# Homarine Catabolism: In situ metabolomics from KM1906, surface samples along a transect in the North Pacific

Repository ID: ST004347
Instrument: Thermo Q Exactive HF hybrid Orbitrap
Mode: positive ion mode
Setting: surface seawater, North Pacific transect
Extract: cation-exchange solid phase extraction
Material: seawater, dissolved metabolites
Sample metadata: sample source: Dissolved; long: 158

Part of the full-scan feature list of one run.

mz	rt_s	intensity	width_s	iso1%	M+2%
167.107	3	8.2e4	8	-	-
392.288	4	6.1e4	9	-	-
122.060	4	5.6e4	10	-	-
108.045	4	5.5e4	7	-	-
88.096	8	8.3e4	7	-	-
312.229	8	5.0e4	18	-	-
68.050	8	4.7e4	10	-	-
172.109	8	4.4e4	6	-	-
140.143	8	3.8e4	11	-	-
159.101	8	3.6e4	10	-	-
365.103	9	6.6e4	6	-	-
436.177	9	4.3e4	4	-	-
73.040	9	3.5e4	16	-	-
211.108	9	3.2e4	9	-	-
436.342	10	5.1e4	136	-	-
227.352	10	3.6e4	10	-	-
142.004	10	2.7e4	9	-	-
112.089	10	2.7e4	6	-	-
460.269	10	2.4e4	18	-	-
358.201	11	6.2e4	29	-	-
286.212	11	4.1e4	23	-	-
388.212	11	4.1e4	22	-	-
66.035	11	3.4e4	11	-	-
117.102	11	3.2e4	22	-	-
358.234	11	2.9e4	9	-	-
101.079	11	2.0e4	76	-	-
96.056	12	3.7e4	21	-	-
144.081	12	3.2e4	27	-	-
709.515	12	2.2e4	87	-	-
165.139	12	2.2e4	29	-	-
142.159	12	1.7e4	12	-	-
60.058	12	1.6e4	16	-	-
60.082	13	3.5e4	18	-	-
150.128	13	2.7e4	24	-	-
208.170	13	2.5e4	26	-	-
120.081	13	2.2e4	18	-	-
285.200	14	8.3e4	37	-	-
324.217	14	4.2e4	34	-	-
427.140	14	3.1e4	11	-	-
124.076	14	1.8e4	17	-	-
382.130	14	3.2e4	17	-	-
186.185	14	2.6e4	18	-	-
173.117	14	2.4e4	5	-	-
126.074	14	1.9e4	43	-	-
240.232	14	1.6e4	14	-	-
130.065	15	5.3e4	26	-	-
156.102	15	2.5e4	31	-	-
164.107	15	2.2e4	12	-	-
243.207	15	1.9e4	42	-	-
141.113	17	6.9e4	10	-	-
123.081	17	2.5e4	14	-	-
181.014	17	2.4e4	39	-	-
438.379	17	2.3e4	23	-	-
210.028	17	2.2e4	26	-	-
262.144	17	2.1e4	65	-	-
399.394	17	1.7e4	13	-	-
213.093	17	1.7e4	72	-	-
209.013	18	2.2e4	12	-	-
120.056	18	1.8e4	13	-	-
437.346	18	1.7e4	6	-	-
138.091	18	1.7e4	19	-	-
149.014	18	1.7e4	10	-	-
225.134	18	1.6e4	8	-	-
208.935	19	2.5e4	11	-	-
230.916	19	1.7e4	6	-	-
213.077	19	1.5e4	5	-	-
399.891	20	1.7e4	10	-	-
255.075	21	3.7e4	56	-	-
180.102	21	1.9e4	23	-	-
93.022	22	8.0e4	51	-	-
139.988	22	5.6e4	208	-	-
288.113	23	5.1e4	72	-	-
136.112	23	3.5e4	40	-	-
141.113	24	6.9e4	9	-	-
273.253	24	2.6e4	41	-	-
227.349	24	2.6e4	7	-	-
475.297	24	2.3e4	45	-	-
151.096	24	2.1e4	33	-	-
332.186	24	1.9e4	9	-	-
234.134	24	1.8e4	6	-	-
194.997	24	1.7e4	20	-	-
213.114	24	1.7e4	7	-	-
157.086	24	1.6e4	11	-	-
258.279	24	1.5e4	14	-	-
133.134	25	6.1e4	77	-	-
384.146	25	2.1e4	77	-	-
105.034	25	2.1e4	22	-	-
216.159	25	1.8e4	6	-	-
182.022	25	1.5e4	6	-	-
105.045	26	3.4e4	11	-	-
117.066	26	1.6e4	32	-	-
239.149	28	1.6e4	14	-	-
343.154	29	1.6e4	10	-	-
141.983	30	2.4e4	29	-	-
183.030	30	2.1e4	68	-	-
402.884	31	1.8e4	9	-	-
166.050	31	1.6e4	18	-	-
264.159	31	1.5e4	11	-	-
202.144	32	2.2e4	52	-	-
323.269	32	1.5e4	9	-	-
